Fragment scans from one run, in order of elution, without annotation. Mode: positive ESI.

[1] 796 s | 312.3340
72.048:51 81.073:5 85.106:5 100.079:27 102.095:51 114.093:6 116.110:101 117.115:7 130.126:37 144.141:8 312.332:999

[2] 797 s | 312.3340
72.047:40 95.088:5 100.079:25 102.095:44 114.094:7 116.110:107 117.113:6 130.126:41 144.142:12 312.333:999

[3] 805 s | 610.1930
73.050:259 147.070:348 149.049:220 221.090:609 265.026:99 267.005:999 268.005:211 268.990:361 281.057:698 282.057:159 326.972:149 355.077:418 356.077:126 400.992:330

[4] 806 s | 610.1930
73.050:254 147.069:318 149.049:192 221.090:550 265.026:106 267.005:999 268.005:187 268.989:357 281.057:664 282.058:123 326.973:160 355.077:406 356.077:115 400.992:324

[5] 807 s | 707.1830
148.116:6 162.127:5 354.371:8 490.703:8 549.405:8 707.179:999

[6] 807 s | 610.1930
73.050:282 147.069:298 149.050:206 221.090:578 222.090:104 267.005:999 268.005:153 268.990:338 281.057:682 282.058:124 326.973:162 355.078:430 356.078:126 400.992:323

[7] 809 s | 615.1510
150.070:7 223.089:6 268.008:6 269.004:9 271.001:7 615.151:999

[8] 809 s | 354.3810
67.053:18 71.092:14 73.050:48 74.063:15 85.102:25 88.078:156 102.095:149 116.113:13 186.190:714 187.194:77 250.974:13 256.267:16 266.995:19 354.380:999

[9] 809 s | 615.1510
147.072:7 223.088:6 267.014:10 269.002:13 283.051:10 284.062:6 357.068:7 359.067:5 615.151:999

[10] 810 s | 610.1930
73.050:227 147.070:337 149.050:198 221.090:523 265.025:121 267.005:999 268.006:168 268.989:291 281.057:579 282.058:129 326.971:144 355.077:388 356.077:94 400.992:287

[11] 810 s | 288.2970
70.069:578 85.101:49 88.078:999 89.080:123 102.094:79 106.091:499 107.096:45 214.125:79 222.942:61 226.254:58 227.261:88 248.987:125 270.286:101 288.295:554

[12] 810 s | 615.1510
73.050:7 221.085:6 222.089:7 267.002:6 268.999:19 615.149:999

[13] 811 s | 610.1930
73.051:262 147.070:309 149.050:238 221.089:548 222.092:103 267.005:999 268.004:174 268.989:341 281.056:631 282.060:117 326.973:161 355.077:346 400.993:343 401.991:92

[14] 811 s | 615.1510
221.088:10 253.013:5 268.000:6 269.003:12 269.995:6 270.994:10 281.053:6 283.052:7 358.073:7 403.987:6 494.755:6 615.151:999

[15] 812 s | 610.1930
73.050:252 147.069:358 149.049:241 221.089:621 222.090:106 265.027:138 267.005:999 268.006:200 268.989:300 281.058:663 282.057:156 326.972:160 355.078:494 400.993:346

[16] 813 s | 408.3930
72.049:46 86.064:54 95.088:33 114.059:41 212.206:161 212.244:200 213.244:37 230.254:59 240.237:999 241.241:155 254.254:154 380.396:396 381.398:85 408.393:92

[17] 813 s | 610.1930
73.050:261 147.069:319 149.049:206 221.090:537 222.092:123 267.005:999 268.005:211 268.987:311 281.057:709 282.056:161 326.973:189 355.078:441 356.078:129 400.993:267

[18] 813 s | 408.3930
86.062:40 114.055:50 212.205:213 212.243:226 230.253:77 240.238:999 241.241:149 254.255:153 256.226:25 269.237:29 296.263:37 380.395:506 381.398:165 408.394:104

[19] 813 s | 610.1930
73.051:266 147.070:400 149.050:236 221.090:632 222.089:156 267.005:999 268.006:246 268.989:398 281.057:902 282.056:137 326.973:238 355.079:423 356.077:158 400.992:372

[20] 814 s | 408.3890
72.046:37 86.061:43 212.206:179 212.241:158 230.253:111 240.237:999 241.222:39 241.242:119 254.254:179 255.252:28 256.226:30 380.396:450 381.400:107 408.386:106

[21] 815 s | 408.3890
72.048:72 86.062:84 95.089:35 212.206:208 212.244:189 213.211:42 230.253:84 240.236:999 241.246:130 254.252:170 256.229:48 380.394:208 381.399:60 408.387:90

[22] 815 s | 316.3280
70.069:213 72.085:45 77.038:40 88.048:38 88.079:999 103.101:45 106.090:544 118.913:41 119.052:62 178.124:38 207.023:40 263.115:54 298.316:53 316.325:672

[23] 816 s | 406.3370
86.063:109 95.089:70 212.206:235 212.242:278 213.210:61 222.998:61 230.253:84 240.237:999 241.243:130 254.254:90 256.266:58 334.183:66 380.396:514 381.396:67

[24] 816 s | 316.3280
68.059:82 70.067:352 71.087:87 88.080:999 89.085:121 92.051:75 106.090:871 116.916:87 118.055:82 120.913:90 238.121:80 251.226:73 298.312:136 316.326:994

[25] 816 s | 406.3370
83.089:80 86.064:76 110.059:201 133.109:92 212.202:204 212.249:77 230.262:70 240.237:999 241.242:246 254.257:104 256.234:66 350.222:97 360.333:128 380.404:443

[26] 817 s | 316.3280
70.070:395 71.089:129 72.050:52 79.061:65 81.082:62 88.079:874 105.073:94 106.090:999 136.118:56 183.027:52 236.109:98 237.126:73 298.311:287 316.328:554

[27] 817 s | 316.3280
70.071:185 88.080:999 102.090:93 102.104:81 106.087:513 107.094:146 136.086:59 146.102:85 189.865:103 236.109:59 272.297:122 274.164:61 298.327:96 316.327:600

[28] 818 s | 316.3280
70.068:335 88.080:999 95.092:60 98.068:82 102.096:97 106.089:698 118.906:119 120.089:106 164.074:49 176.109:49 202.128:68 262.176:53 298.305:97 316.330:438

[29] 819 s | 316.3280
70.071:209 71.074:79 71.089:151 85.103:105 88.081:999 93.058:103 106.090:439 119.098:77 173.976:149 236.118:125 298.318:254 299.321:80 300.039:82 316.328:876

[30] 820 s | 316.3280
70.067:76 71.091:56 88.057:34 88.079:999 91.056:37 93.076:62 106.088:533 107.089:33 115.058:154 143.088:34 162.103:40 238.107:44 275.096:43 299.316:88

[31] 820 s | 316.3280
70.062:126 70.068:315 71.091:99 88.080:520 88.119:70 95.086:66 102.094:341 106.089:613 136.077:62 154.086:126 272.291:81 298.313:235 299.312:66 316.327:999

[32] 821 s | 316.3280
70.062:71 70.065:147 70.070:91 71.089:120 86.105:89 88.079:584 102.096:63 106.088:710 107.099:120 120.090:67 191.116:67 298.313:150 304.120:97 316.328:999

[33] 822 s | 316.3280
70.067:214 71.089:309 85.112:76 88.080:701 89.082:127 97.108:69 102.092:102 106.088:572 162.014:73 288.088:73 293.346:60 297.300:102 298.305:80 316.330:999

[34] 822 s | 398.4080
79.059:21 93.072:26 95.088:31 107.088:21 109.105:46 135.119:20 147.123:31 175.148:40 212.242:211 213.192:117 213.243:38 230.253:999 231.256:132 380.405:41

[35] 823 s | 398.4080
85.106:25 95.090:66 105.074:30 109.104:28 135.123:24 147.121:24 161.136:25 212.209:22 212.243:202 213.192:100 213.243:56 230.253:999 231.256:118 380.397:33

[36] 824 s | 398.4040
95.089:125 105.072:35 109.107:55 119.088:34 135.123:45 147.121:64 161.135:36 212.198:49 212.243:203 213.190:118 230.254:999 231.257:115 330.669:32 380.394:34

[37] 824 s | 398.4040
81.070:40 91.056:65 93.069:37 95.089:80 105.074:80 133.106:37 147.124:51 161.137:39 212.207:45 212.238:202 213.189:113 213.244:77 230.254:999 231.258:137

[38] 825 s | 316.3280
69.048:40 70.065:105 70.073:147 85.105:115 88.079:632 99.129:42 102.093:73 106.090:999 107.099:39 108.085:60 174.094:69 272.150:42 297.094:86 298.308:79

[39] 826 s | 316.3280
70.068:247 72.074:68 85.105:225 88.077:999 95.091:326 102.093:170 106.091:993 107.093:74 225.101:197 256.267:83 288.242:68 298.318:223 299.318:111 316.329:859

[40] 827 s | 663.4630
251.057:23 307.117:19 327.085:293 328.083:64 383.146:515 384.150:112 439.210:811 440.212:157 441.227:17 495.275:999 496.278:245 497.273:35 551.344:83 552.340:26

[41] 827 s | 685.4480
111.082:10 121.021:13 150.051:9 240.164:9 252.125:11 288.297:9 363.173:18 408.266:10 521.523:25 528.697:8 605.914:10 672.411:18 673.305:32 685.443:999

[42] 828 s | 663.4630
251.052:16 327.084:337 328.087:37 383.147:580 384.153:104 385.159:15 439.211:901 440.212:165 441.221:18 495.274:999 496.279:287 497.287:29 551.334:106 552.341:30

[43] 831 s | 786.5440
124.091:999 125.093:45 327.085:30 383.147:171 384.150:26 439.211:458 440.214:108 495.274:949 496.278:305 497.283:26 551.338:313 552.340:94 607.402:76 608.408:26

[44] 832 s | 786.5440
124.091:999 125.093:58 327.085:40 383.148:169 384.152:28 439.211:490 440.215:111 495.274:988 496.278:304 497.281:32 551.338:315 552.342:111 607.402:77 608.405:31

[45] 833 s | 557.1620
73.048:75 91.057:65 115.008:28 209.035:28 210.042:84 213.029:29 224.091:45 225.063:43 263.026:45 269.002:69 310.029:31 341.008:37 439.294:28 557.166:999

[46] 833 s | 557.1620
100.077:28 148.118:24 165.070:23 223.064:25 223.215:34 227.043:23 260.135:25 268.997:28 271.006:23 281.146:41 312.310:34 313.869:23 557.162:999

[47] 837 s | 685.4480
453.293:7 606.509:6 685.447:999

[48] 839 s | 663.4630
251.053:17 307.116:12 327.084:340 328.088:51 383.146:590 384.151:106 439.210:880 440.213:226 441.217:21 495.272:999 496.276:345 497.278:42 551.336:122 552.341:35

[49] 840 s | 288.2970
57.070:36 70.066:413 85.090:47 88.080:999 89.077:36 102.094:78 106.087:488 110.070:51 145.007:44 184.129:44 204.092:42 205.022:93 248.996:47 270.289:147

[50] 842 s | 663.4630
251.054:27 307.112:17 327.085:324 328.087:24 383.148:516 384.151:81 439.210:883 440.212:182 441.219:22 495.274:999 496.277:303 497.279:22 551.336:115 552.344:27

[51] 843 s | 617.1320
355.063:9 575.514:11 615.280:5 617.130:999

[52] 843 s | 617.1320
121.113:6 203.104:6 283.055:18 285.044:6 415.235:5 436.115:10 468.668:5 470.119:6 536.839:19 611.356:15 617.130:999

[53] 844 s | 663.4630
251.057:18 327.084:350 328.086:52 383.148:454 384.151:84 439.212:835 440.216:181 441.214:14 495.276:999 496.278:312 497.279:27 551.337:129 552.350:16

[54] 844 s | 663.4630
251.056:24 327.084:275 328.085:38 375.789:18 383.149:541 384.149:75 385.152:15 439.212:739 440.213:189 495.275:999 496.275:297 497.279:17 551.338:126 552.339:32

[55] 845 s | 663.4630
251.052:28 327.085:300 328.084:57 383.148:516 384.153:108 439.210:721 440.212:185 441.215:39 495.274:999 496.277:210 497.287:35 551.333:68 552.344:22 607.390:14

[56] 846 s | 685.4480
83.075:21 97.103:46 149.134:20 179.183:24 204.100:32 264.282:22 265.154:25 386.780:32 397.195:22 400.248:26 586.389:37 641.559:24 647.502:29 685.446:999

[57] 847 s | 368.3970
73.053:34 88.072:44 88.080:100 89.082:32 102.094:154 110.101:37 116.109:54 165.985:37 166.991:35 200.205:675 201.202:45 284.300:33 285.304:48 368.397:999

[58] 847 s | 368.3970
74.062:43 81.072:55 88.080:126 102.095:166 116.111:26 165.980:31 200.206:727 201.210:49 281.029:44 284.310:40 285.305:40 324.320:38 326.982:34 368.397:999

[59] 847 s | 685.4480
123.013:25 153.133:25 179.107:31 226.048:27 251.112:44 257.067:33 274.017:31 324.998:28 371.163:29 541.417:25 555.054:46 602.825:34 668.458:90 685.447:999

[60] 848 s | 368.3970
71.057:36 73.048:47 74.065:45 88.080:155 93.072:65 102.095:130 103.096:41 200.207:754 201.205:37 250.972:40 267.008:46 285.296:34 325.330:34 368.398:999

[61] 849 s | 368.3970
73.050:52 74.065:64 84.084:41 86.100:66 88.078:115 102.095:151 116.110:49 133.024:59 167.117:44 199.971:62 200.205:999 250.971:63 327.980:62 368.397:964

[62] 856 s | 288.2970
70.071:253 85.099:180 88.079:999 102.092:85 106.090:732 151.124:85 178.980:140 179.012:58 205.010:150 205.024:153 222.937:200 248.993:362 270.282:100 288.298:722

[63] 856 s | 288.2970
70.068:167 85.104:67 88.080:999 102.097:68 106.091:352 114.061:45 178.968:39 202.179:40 203.008:77 248.996:185 250.972:45 252.952:43 270.289:86 288.299:425

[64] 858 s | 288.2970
70.067:501 71.088:118 88.078:837 102.095:238 106.090:999 107.990:112 150.070:126 176.986:215 205.031:271 248.993:214 250.971:225 252.945:90 270.287:225 288.295:531

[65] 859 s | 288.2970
70.070:428 71.086:101 88.078:999 89.085:193 102.093:115 104.066:200 106.090:938 178.966:85 178.978:95 203.003:137 205.016:314 222.940:125 226.240:81 250.974:208

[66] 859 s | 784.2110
782.203:999

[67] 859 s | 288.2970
70.067:331 71.087:90 88.079:999 102.098:90 106.087:600 150.071:86 176.991:62 206.027:122 244.276:71 248.996:240 250.981:86 252.958:116 270.292:77 288.293:364

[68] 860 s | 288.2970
68.051:56 70.069:196 88.079:999 102.093:149 106.089:453 108.093:50 202.995:55 203.015:126 205.020:81 248.995:178 250.979:196 266.992:51 270.286:71 288.296:248

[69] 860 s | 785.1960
124.091:39 439.204:15 495.275:25 551.340:13 783.201:54 785.199:999

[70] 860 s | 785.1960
124.089:36 439.205:16 495.282:51 496.277:8 783.190:61 785.199:999

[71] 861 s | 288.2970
70.067:426 71.087:59 88.079:999 102.093:135 102.108:91 106.090:368 147.093:146 148.088:61 178.978:81 206.019:56 209.085:62 248.992:219 267.011:105 288.299:410

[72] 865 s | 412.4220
81.074:10 95.088:24 109.106:21 212.242:284 213.244:42 226.225:16 227.206:95 228.217:11 230.253:999 231.257:136 394.413:29

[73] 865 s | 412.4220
81.072:15 85.104:11 95.090:26 212.243:232 213.247:33 226.221:17 227.207:94 228.236:11 230.254:999 231.257:122 394.412:17

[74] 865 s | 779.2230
73.046:6 132.989:6 172.110:5 281.064:6 283.054:10 695.499:7 779.221:999

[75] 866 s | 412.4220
95.090:17 109.103:15 212.243:256 213.245:38 227.207:92 228.207:11 230.254:999 231.257:144 394.410:16

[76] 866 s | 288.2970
70.066:573 71.090:96 85.104:65 88.079:999 95.088:52 101.078:87 106.090:440 138.029:63 178.978:41 192.980:55 205.024:72 249.003:70 270.288:86 288.298:391

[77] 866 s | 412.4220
95.089:22 212.243:220 213.245:37 226.224:20 227.206:93 230.253:999 231.256:133 232.260:11 394.412:23

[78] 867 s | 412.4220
95.087:17 212.243:278 213.244:19 226.219:16 227.208:89 230.254:999 231.257:107 394.413:20

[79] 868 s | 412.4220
85.105:11 88.024:10 95.091:16 212.242:238 213.249:16 227.206:83 228.208:17 228.236:13 230.253:999 231.257:133 394.412:27

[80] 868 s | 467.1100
85.107:15 99.033:19 104.098:18 138.851:19 147.065:39 217.180:35 265.280:27 280.301:36 281.325:16 298.320:58 319.209:63 347.182:16 459.232:21 467.111:999

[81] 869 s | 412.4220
81.075:11 95.089:24 212.243:240 213.247:21 226.221:18 227.208:96 228.209:14 230.254:999 231.257:148 394.413:13

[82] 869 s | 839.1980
837.210:7 839.196:999

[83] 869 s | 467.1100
83.087:16 121.049:16 128.112:14 139.072:22 144.086:11 185.047:13 199.168:14 200.232:10 200.255:12 206.993:11 260.037:11 271.277:25 298.316:29 467.110:999

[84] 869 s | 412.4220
95.089:36 212.243:229 213.245:40 227.207:84 230.253:999 231.257:109 232.267:11

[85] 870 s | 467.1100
69.076:12 109.102:13 118.092:13 189.973:24 200.068:15 208.034:13 271.093:13 284.077:21 285.106:15 296.298:14 298.323:22 301.078:16 359.415:13 467.111:999

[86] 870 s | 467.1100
102.097:21 108.982:23 133.016:19 157.098:35 167.065:17 172.123:15 174.897:14 191.136:15 237.070:17 371.402:20 375.372:23 387.179:15 445.106:15 467.114:999

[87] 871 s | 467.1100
128.072:17 163.119:17 165.077:22 169.014:22 174.103:18 200.124:19 200.246:60 203.970:20 229.276:21 254.036:17 268.061:43 322.140:47 346.115:17 467.112:999

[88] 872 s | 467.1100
121.104:28 139.067:26 155.989:50 240.240:23 257.269:89 295.266:60 296.059:25 298.315:140 299.309:23 385.179:24 415.009:30 437.220:26 450.332:90 467.109:999

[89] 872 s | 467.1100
71.087:54 88.074:105 102.097:88 112.065:81 189.128:56 200.122:71 226.130:56 240.246:198 298.325:181 357.163:64 359.369:56 379.325:56 386.188:98 467.113:999

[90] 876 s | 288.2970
70.069:411 88.080:999 89.086:135 90.897:38 102.098:60 106.088:453 147.014:37 150.059:89 168.085:36 171.079:36 248.991:69 249.990:40 255.180:51 271.288:94

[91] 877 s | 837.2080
281.060:7 282.055:11 283.055:6 355.076:5 837.208:999
